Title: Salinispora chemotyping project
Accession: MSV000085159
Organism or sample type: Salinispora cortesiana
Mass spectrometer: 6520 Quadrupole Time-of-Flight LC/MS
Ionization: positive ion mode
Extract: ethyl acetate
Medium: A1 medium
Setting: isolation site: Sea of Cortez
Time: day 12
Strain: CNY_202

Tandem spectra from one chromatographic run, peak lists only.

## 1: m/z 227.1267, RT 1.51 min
strong (>30%): 151.0728 165.0897 195.0978
weak (<5%): 151.1463 165.1501

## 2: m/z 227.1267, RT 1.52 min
strong (>30%): 151.0739
medium (5-30%): 114.0508 114.0648 114.0871 114.1003 165.0395 165.0834 197.1085 197.1196 209.1081

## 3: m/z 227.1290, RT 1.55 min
strong (>30%): 165.0878 195.0978
medium (5-30%): 151.0678 153.1378 171.0903 197.1138
weak (<5%): 165.1413 197.1826 199.1370

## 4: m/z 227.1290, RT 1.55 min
strong (>30%): 114.0534 114.0909 151.0736 152.0736 153.1366 165.0884 182.1193
medium (5-30%): 148.0651 182.1794 199.1402

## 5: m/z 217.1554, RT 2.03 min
strong (>30%): 101.0682 143.0533 157.0743 158.0555
medium (5-30%): 118.0683 157.1273 162.0755

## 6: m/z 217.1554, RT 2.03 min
strong (>30%): 118.0666 118.0796 130.0595 133.0526 149.1089
medium (5-30%): 149.1429
weak (<5%): 130.0961

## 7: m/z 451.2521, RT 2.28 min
strong (>30%): 177.0881 207.0984 311.1468
medium (5-30%): 163.0691 208.1007 253.1400 283.1505 388.1981
weak (<5%): 177.0393 357.1949

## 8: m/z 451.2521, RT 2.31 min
strong (>30%): 177.0859 207.0998 253.1400
medium (5-30%): 177.1169 178.0883 285.1556 311.1450 312.1447 325.1594 387.1905

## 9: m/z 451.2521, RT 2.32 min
strong (>30%): 177.0866
medium (5-30%): 163.0690 163.0954 177.9920 209.1142 433.1990
weak (<5%): 249.9936 353.7323 399.9473 433.2362

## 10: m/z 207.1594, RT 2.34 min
strong (>30%): 107.0482 130.0615
medium (5-30%): 128.8549 130.0935 130.1199
weak (<5%): 135.8539

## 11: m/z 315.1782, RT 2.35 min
strong (>30%): 163.0728 239.1210
medium (5-30%): 177.0879 178.0942 207.0986 209.1170 213.0645
weak (<5%): 141.8357 163.1263 213.0817

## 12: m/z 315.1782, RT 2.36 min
strong (>30%): 163.0734
medium (5-30%): 163.1801 177.0587 177.0843 196.0984 207.0963 257.9783
weak (<5%): 163.0499 163.9452 209.1143
